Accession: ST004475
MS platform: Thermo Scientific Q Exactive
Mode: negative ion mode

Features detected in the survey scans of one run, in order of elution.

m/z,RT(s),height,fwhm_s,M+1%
240.871,556,8.0e4,12,-
159.894,556,4.4e4,15,-
505.979,557,1.3e5,5,11
193.026,557,6.0e4,5,-
162.893,558,6.4e4,16,-
252.988,558,4.9e4,5,-
234.872,558,4.8e4,15,-
160.893,558,4.7e4,15,-
237.871,558,4.7e4,14,-
156.895,558,4.1e4,16,-
239.871,558,2.8e4,13,-
238.870,558,5.5e4,15,-
236.870,558,2.8e4,13,-
140.963,560,2.0e5,12,-
118.927,561,3.1e4,17,-
164.021,561,2.9e4,23,-
193.026,561,8.7e4,5,-
338.066,561,5.4e4,6,-
410.563,563,8.1e4,5,28
140.963,566,2.0e5,6,-
179.038,566,1.7e5,12,7
142.925,566,5.4e4,12,-
83.001,566,4.5e4,25,-
154.940,566,3.0e4,38,-
120.987,566,2.8e4,53,-
161.936,567,7.3e4,10,-
132.900,567,3.1e4,11,-
97.931,567,2.9e4,15,-
159.939,568,3.0e5,12,-
136.892,568,2.0e5,11,-
83.050,568,3.7e4,16,-
156.944,568,5.7e4,12,-
196.902,568,4.9e4,12,-
362.051,568,2.9e4,10,-
135.895,569,7.3e4,11,-
100.926,569,5.9e4,11,-
265.042,569,5.2e4,9,-
140.963,569,1.9e5,10,-
114.934,569,1.8e5,14,-
118.927,569,1.0e5,13,-
425.081,569,9.1e4,13,-
171.910,569,6.6e4,11,-
217.854,569,4.0e4,9,-
196.904,569,3.9e4,12,-
132.924,569,3.8e4,13,-
161.009,569,3.2e4,33,-
316.890,569,2.7e4,11,-
115.921,570,1.4e5,12,-
216.854,570,1.4e5,9,-
161.914,570,1.1e5,13,-
205.035,570,6.8e4,24,-
162.914,570,2.6e4,7,-
236.953,571,1.4e5,12,-
174.934,571,7.1e4,13,-
191.106,571,3.8e4,8,-
141.071,571,1.8e5,6,-
184.986,571,1.3e5,25,10
192.911,571,1.1e5,12,-
112.012,572,4.8e4,30,-
173.009,572,6.0e4,33,-
194.030,573,2.4e5,45,-
289.115,573,5.6e4,8,-
336.887,574,8.0e4,33,-
184.001,574,3.6e4,20,-
186.965,574,2.7e4,24,-
97.000,574,2.4e5,7,-
78.981,574,9.3e4,5,-
113.016,574,3.5e4,26,-
272.883,574,3.4e4,18,-
198.893,574,3.3e4,14,-
174.988,574,3.3e4,14,-
434.864,575,3.7e4,28,-
216.928,575,3.0e5,34,-
96.939,575,2.5e5,10,-
78.936,575,9.5e4,11,-
190.935,575,4.9e4,11,-
294.993,577,2.4e5,28,8
187.996,577,1.8e5,23,-
178.884,577,1.4e5,13,-
254.913,577,1.4e5,22,-
80.963,577,6.7e4,26,-
152.986,577,3.3e4,33,-
95.976,577,3.2e4,63,-
175.946,577,2.8e4,48,-
744.083,577,2.0e5,6,21
98.974,577,1.7e5,28,-
197.895,577,1.5e5,13,-
198.918,577,1.0e5,33,-
156.998,577,8.8e4,79,-
274.872,577,6.7e4,11,-
236.903,577,4.3e4,19,-
337.040,577,3.8e4,25,-
141.070,578,1.8e5,8,-
387.551,578,6.6e4,8,-
191.104,578,5.1e4,27,-
138.971,578,4.0e4,92,-
210.992,578,2.7e4,18,-
217.016,578,2.6e4,24,-
194.937,578,1.2e5,11,-
98.956,578,6.9e4,15,-
116.983,578,2.9e4,17,-
158.925,579,7.2e4,24,-
140.977,579,4.5e4,30,-
114.020,579,4.0e4,8,-
156.998,580,8.1e4,4,-
113.025,580,1.3e5,16,-
292.923,580,1.3e5,19,-
412.882,580,6.8e4,21,-
293.997,580,6.2e4,26,-
601.009,580,6.1e4,5,-
254.959,580,4.3e4,42,-
300.001,580,3.7e4,6,-
163.025,580,2.9e4,30,-
582.036,581,2.2e5,5,23
314.905,581,1.5e5,30,-
292.020,581,1.0e5,5,-
175.025,581,9.7e4,18,-
289.511,581,6.9e4,5,42
323.028,581,5.7e4,5,-
290.515,581,4.8e4,6,-
174.937,581,3.4e4,12,-
96.939,581,2.5e5,5,-
114.020,582,4.0e4,4,-
97.974,582,3.0e4,41,-
378.886,582,2.6e4,29,-
265.042,583,1.3e5,8,-
140.964,583,1.8e5,5,-
83.001,583,4.3e4,6,-
190.936,583,4.1e4,6,-
154.940,583,2.7e4,6,-
120.987,583,2.6e4,8,-
78.937,584,1.0e5,7,-
259.022,584,5.4e4,8,-
262.032,584,3.2e4,10,-
456.846,584,3.0e4,27,-
97.000,585,2.4e5,6,-
159.965,586,2.0e5,49,-
78.981,586,9.4e4,8,-
114.020,586,4.3e4,7,-
298.931,586,5.9e4,41,-
200.943,587,7.0e4,71,-
625.947,589,4.5e4,12,-
252.490,589,7.2e4,14,-
263.475,589,5.2e4,10,-
603.965,589,4.0e4,10,-
527.970,590,9.3e4,12,-
280.909,590,4.1e4,35,-
273.002,591,1.3e5,7,-
293.486,591,3.5e4,9,-
140.963,593,1.8e5,12,-
402.011,593,5.3e4,11,-
97.000,594,9.8e4,7,-
78.981,598,7.6e4,12,-
164.021,598,5.7e4,35,-
114.020,598,4.1e4,12,-
140.963,600,1.8e5,8,-
78.982,602,5.2e4,24,-
140.963,604,2.0e5,9,-
312.172,604,3.1e4,144,-
136.863,604,2.8e4,7,-
140.963,605,1.3e5,4,-
141.071,606,1.5e5,8,-
157.976,606,2.6e4,32,-
165.041,606,3.5e4,179,-
156.998,607,8.4e4,10,-
170.047,607,2.7e4,29,-
362.039,608,5.4e4,22,-
378.012,608,4.4e4,20,-
252.924,608,3.4e4,53,-
399.994,609,4.0e4,18,-
169.046,609,1.4e5,22,-
259.022,610,4.0e4,9,-
168.113,610,3.6e4,21,-
155.063,610,3.1e4,112,-
442.017,611,3.1e4,22,-
96.939,611,1.3e5,7,-
122.985,612,1.5e5,26,-
425.146,612,3.2e4,15,-
136.863,612,2.8e4,4,-
156.998,613,9.0e4,4,-
402.995,614,5.6e4,15,-
324.083,614,6.2e4,27,-
244.084,615,5.6e4,24,-
213.086,616,2.6e4,28,-
482.961,616,1.5e5,18,8
156.998,616,8.2e4,5,-
78.937,617,5.6e4,22,-
83.001,617,4.0e4,7,-
241.960,617,3.7e4,7,-
167.974,617,3.0e4,7,-
154.940,617,2.7e4,7,-
136.863,617,2.8e4,8,-
141.070,619,1.9e5,16,-
242.202,620,2.6e4,4,-
97.000,620,1.0e5,6,-
156.998,621,8.6e4,3,-
140.963,622,1.9e5,9,-
83.001,623,4.3e4,54,-
154.940,623,3.1e4,52,-
120.987,623,2.8e4,52,-
156.998,624,8.3e4,5,-
179.038,626,1.8e5,89,-
136.863,628,3.1e4,3,-
156.998,630,8.2e4,2,-
141.071,630,1.5e5,9,-
140.963,631,1.9e5,2,-
333.530,632,3.4e4,5,-
96.939,633,7.4e4,14,-
306.067,633,4.9e4,10,33
306.072,633,2.6e4,10,-
154.940,634,2.8e4,6,-
120.987,634,2.7e4,7,-
667.064,635,2.6e5,10,23
333.029,635,2.5e5,9,21
334.026,635,1.1e5,10,22
136.863,635,4.6e4,7,-
140.963,635,1.7e5,3,-
224.803,635,3.8e4,75,-
335.025,635,2.7e4,5,-
742.068,636,2.2e5,8,25
132.868,636,1.4e5,97,-
633.126,636,8.8e4,10,-
136.863,636,4.1e4,12,-
306.040,636,3.4e4,12,-
105.955,637,4.2e4,19,-
83.001,637,3.8e4,6,-
134.865,638,8.8e4,157,-
134.866,638,6.0e4,52,-
388.541,638,3.4e4,7,-
83.050,640,2.9e4,7,-
140.963,641,1.9e5,5,-
156.998,641,9.0e4,11,-
140.963,642,1.5e5,4,-
105.955,645,3.9e4,16,-
423.030,646,6.4e4,23,-
136.863,648,2.6e4,4,-
156.998,649,8.2e4,6,-
140.964,650,1.8e5,4,-
105.955,651,3.6e4,6,-
155.064,651,2.6e4,6,-
141.070,652,1.8e5,18,-
83.049,653,4.0e4,8,-
97.000,653,5.5e4,8,-
140.963,655,1.9e5,6,-
83.001,655,4.3e4,20,-
154.940,655,3.0e4,21,-
120.987,655,2.7e4,20,-
156.998,656,8.4e4,9,-
97.000,657,4.3e4,6,-
141.071,660,1.6e5,4,-
97.001,660,4.6e4,4,-
140.964,661,1.8e5,4,-
535.084,664,7.2e4,13,40
141.071,665,1.8e5,13,-
156.998,665,7.5e4,4,-
97.000,665,5.1e4,11,-
83.049,665,4.2e4,14,-
105.955,665,2.7e4,4,-
140.963,668,1.6e5,9,-
155.063,671,2.9e4,23,-
121.072,671,2.7e4,23,-
105.955,671,2.6e4,8,-
179.038,671,1.7e5,17,-
217.108,671,3.1e4,9,-
140.963,672,1.8e5,9,-
390.123,675,2.6e4,6,-
145.042,676,3.5e4,8,-
227.101,676,1.5e5,34,-
241.086,676,2.9e4,23,-
179.038,677,1.8e5,5,-
156.998,677,8.3e4,21,-
136.863,677,2.6e4,4,-
265.057,678,4.3e4,31,-
140.964,679,1.8e5,6,-
145.154,680,3.7e4,26,-
179.038,681,1.8e5,5,-
145.043,682,3.4e4,18,-
146.966,682,3.0e5,138,-
96.939,683,4.0e4,19,-
141.071,685,1.7e5,10,-
97.000,685,4.2e4,23,-
217.108,685,3.0e4,22,-
155.064,685,2.9e4,23,-
121.072,685,2.6e4,25,-
98.974,685,2.6e4,7,-
105.955,686,3.1e4,16,-
230.076,686,2.6e4,36,-
97.000,687,3.8e4,5,-
140.963,690,1.4e5,17,-
156.998,691,9.2e4,6,-
98.974,691,2.5e4,6,-
141.071,692,1.6e5,3,-
105.955,692,2.9e4,6,-
83.001,695,4.2e4,29,-
96.939,695,3.9e4,7,-
156.998,698,8.1e4,3,-
136.863,699,2.7e4,13,-
105.955,700,2.9e4,12,-
98.974,700,2.6e4,3,-
156.998,702,8.9e4,6,-
140.963,704,1.7e5,27,-
83.050,704,3.2e4,15,-
97.001,705,3.6e4,13,-
217.108,706,2.9e4,5,-
179.038,708,1.8e5,32,-
156.998,709,8.6e4,9,-
105.955,711,3.2e4,11,-
217.108,712,2.8e4,9,-
136.863,712,2.8e4,10,-
154.941,713,2.7e4,26,-
105.955,714,3.1e4,8,-
217.108,719,3.1e4,5,-
140.963,721,1.7e5,3,-
156.998,723,9.6e4,15,-
105.955,724,3.3e4,6,-
140.963,726,1.7e5,11,-
83.001,726,4.2e4,17,-
136.863,726,3.1e4,6,-
154.940,726,3.0e4,50,-
120.987,726,2.7e4,51,-
179.038,727,1.8e5,20,-
217.108,728,2.9e4,13,-
156.998,731,8.5e4,3,-
83.001,731,3.8e4,9,-
96.939,731,3.1e4,9,-
154.941,731,2.6e4,9,-
83.049,734,4.1e4,12,-
97.001,734,2.9e4,6,-
217.108,734,2.6e4,3,-
141.071,736,1.6e5,4,-
105.955,736,3.3e4,8,-
156.998,737,8.9e4,14,-
179.038,738,1.9e5,17,-
136.863,738,2.9e4,4,-
105.955,743,3.0e4,10,-
141.071,745,1.8e5,12,-
83.049,745,4.5e4,24,-
155.063,745,3.0e4,43,-
83.050,747,3.0e4,29,-
97.001,747,2.7e4,5,-
116.973,747,2.6e4,68,-
156.998,748,1.0e5,6,-
286.974,748,2.6e4,82,-
136.863,750,2.6e4,9,-
105.955,752,3.6e4,9,-
121.072,752,2.7e4,75,-
156.998,753,8.8e4,5,-
217.108,755,3.5e4,37,-
140.963,755,2.0e5,10,-
143.915,756,1.1e5,48,-
96.939,756,4.1e4,27,-
141.070,758,2.0e5,14,-
140.963,759,2.0e5,4,-
156.998,759,8.3e4,3,-
105.955,760,4.0e4,9,-
162.960,760,3.1e4,80,-
83.001,761,4.0e4,5,-
203.023,762,8.1e4,41,-
202.026,762,7.1e4,44,-
204.970,762,7.8e4,87,-
143.991,762,7.4e4,95,-
299.006,762,3.5e4,36,-
141.071,763,1.7e5,6,-
246.981,763,6.4e4,110,-
200.955,764,2.7e4,73,-
140.963,766,2.0e5,8,-
282.958,768,7.7e4,144,-
142.996,768,3.1e4,63,-
132.982,770,3.6e4,41,-
181.009,771,7.5e4,133,-
105.955,771,3.8e4,10,-
115.004,772,6.6e4,23,-
103.004,773,2.9e5,24,-
141.071,773,1.5e5,12,-
177.040,773,4.4e4,18,-
105.955,773,3.0e4,8,-
98.972,774,4.6e4,9,-
203.056,775,5.3e4,16,-
165.040,775,2.6e4,4,-
140.963,775,1.3e5,6,-
97.000,775,5.8e4,12,-
240.871,775,5.2e4,6,-
234.872,775,2.9e4,7,-
121.072,775,2.7e4,22,-
74.024,776,1.4e5,14,-
189.040,776,4.8e4,16,-
162.893,776,3.1e4,8,-
175.025,777,5.7e4,8,-
238.870,777,3.5e4,9,-
237.871,777,3.0e4,7,-
205.035,778,3.2e4,17,-
163.025,778,2.7e4,18,-
98.956,780,3.0e4,11,-
114.934,781,6.6e4,11,-
196.976,781,4.9e4,9,-
196.902,781,4.4e4,11,-
120.987,781,2.7e4,16,-
192.911,782,1.1e5,9,-
136.892,782,6.5e4,9,-
159.939,782,6.0e4,9,-
